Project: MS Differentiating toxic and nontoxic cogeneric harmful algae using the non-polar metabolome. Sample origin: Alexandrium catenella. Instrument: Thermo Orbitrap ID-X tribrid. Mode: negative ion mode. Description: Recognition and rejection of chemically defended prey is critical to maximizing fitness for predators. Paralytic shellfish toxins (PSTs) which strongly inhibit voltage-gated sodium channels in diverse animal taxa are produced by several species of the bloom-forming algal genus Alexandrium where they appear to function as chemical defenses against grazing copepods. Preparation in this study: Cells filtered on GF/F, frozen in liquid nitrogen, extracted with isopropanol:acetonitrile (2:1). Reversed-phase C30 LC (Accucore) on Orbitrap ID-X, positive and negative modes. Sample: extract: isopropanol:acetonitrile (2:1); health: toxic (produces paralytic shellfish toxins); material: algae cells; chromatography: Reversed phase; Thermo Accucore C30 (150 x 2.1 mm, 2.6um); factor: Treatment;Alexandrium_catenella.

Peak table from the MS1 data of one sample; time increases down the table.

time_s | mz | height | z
209 | 760.482 | 1.1e5 | -
209 | 1654.993 | 1.1e5 | -
209 | 772.560 | 1.1e5 | -
209 | 753.982 | 9.7e4 | -
209 | 1566.967 | 8.3e4 | -
209 | 191.498 | 7.8e4 | -
210 | 869.516 | 3.0e5 | 1
210 | 173.435 | 2.6e5 | -
210 | 1537.050 | 2.0e5 | -
210 | 600.466 | 1.7e5 | -
210 | 1445.061 | 1.2e5 | -
210 | 717.495 | 3.4e5 | -
211 | 590.445 | 4.8e5 | -
211 | 1513.998 | 2.7e5 | 1
211 | 796.522 | 2.6e5 | -
211 | 933.502 | 2.2e5 | 1
211 | 724.573 | 2.0e5 | 1
211 | 199.805 | 2.0e5 | -
211 | 1504.003 | 1.7e5 | 1
211 | 966.668 | 1.7e5 | 1
211 | 913.513 | 1.4e5 | -
211 | 1406.980 | 1.4e5 | -
211 | 225.008 | 1.2e5 | -
211 | 367.264 | 8.2e4 | -
212 | 1027.566 | 3.4e5 | 1
212 | 195.811 | 3.3e5 | -
212 | 999.498 | 3.1e5 | 1
212 | 1366.976 | 2.4e5 | 1
212 | 1237.779 | 1.9e5 | -
212 | 877.579 | 1.3e5 | -
212 | 170.833 | 1.2e5 | -
212 | 750.521 | 8.0e4 | -
212 | 743.511 | 3.7e5 | 1
212 | 1842.135 | 2.0e5 | 1
212 | 739.500 | 1.8e5 | 1
212 | 1191.773 | 1.2e5 | 1
212 | 536.433 | 1.2e5 | -
212 | 1596.095 | 1.0e5 | -
212 | 332.998 | 9.2e4 | -
213 | 673.456 | 4.5e5 | -
213 | 819.527 | 3.3e5 | 1
213 | 774.529 | 2.0e5 | -
213 | 231.932 | 1.5e5 | -
213 | 718.498 | 1.5e5 | -
213 | 851.565 | 1.3e5 | -
213 | 675.453 | 1.3e5 | -
213 | 1557.989 | 1.1e5 | 1
213 | 355.321 | 9.3e4 | -
213 | 320.998 | 9.2e4 | -
213 | 874.536 | 3.9e5 | -
213 | 1625.101 | 3.2e5 | 1
213 | 891.530 | 2.9e5 | 1
213 | 701.500 | 1.8e5 | 1
213 | 751.473 | 1.3e5 | -
214 | 1981.264 | 2.0e5 | 1
214 | 933.539 | 1.5e5 | 1
214 | 666.495 | 1.5e5 | 1
214 | 625.422 | 1.3e5 | -
214 | 1075.643 | 1.2e5 | -
214 | 869.542 | 2.2e5 | 1
214 | 1764.236 | 1.9e5 | 1
214 | 1189.636 | 1.5e5 | 1
214 | 467.423 | 1.3e5 | -
214 | 1010.658 | 1.2e5 | 1
214 | 639.438 | 9.9e4 | -
215 | 972.604 | 2.7e5 | 1
215 | 894.588 | 2.2e5 | 1
215 | 875.539 | 1.6e5 | 1
215 | 766.524 | 2.1e5 | 1
215 | 313.079 | 1.4e5 | -
215 | 1497.099 | 9.0e4 | 1
215 | 1076.645 | 8.4e4 | -
215 | 1852.229 | 8.1e4 | 1
216 | 1634.192 | 2.9e5 | 1
216 | 700.493 | 1.2e5 | -
216 | 1504.150 | 1.2e5 | 1
216 | 1741.139 | 1.1e5 | 1
216 | 239.060 | 9.9e4 | -
216 | 501.036 | 7.7e4 | -
217 | 842.562 | 2.3e5 | 1
217 | 764.545 | 9.6e4 | -
217 | 727.516 | 1.8e5 | -
217 | 930.632 | 1.4e5 | 1
217 | 1611.095 | 1.1e5 | 1
217 | 985.503 | 1.0e5 | -
218 | 999.498 | 2.7e5 | 1
218 | 817.514 | 2.5e5 | 1
218 | 905.544 | 1.4e5 | 1
218 | 837.498 | 3.4e5 | 1
218 | 949.507 | 2.0e5 | 1
218 | 1526.134 | 8.3e4 | 1
219 | 804.584 | 2.3e5 | 1
219 | 751.473 | 1.1e5 | -
219 | 1633.079 | 1.1e5 | 1
219 | 728.519 | 1.0e5 | -
219 | 910.536 | 4.5e5 | 1
219 | 786.530 | 3.8e5 | 1
219 | 696.542 | 2.6e5 | 1
219 | 826.533 | 1.7e5 | 1
219 | 806.542 | 1.7e5 | 1
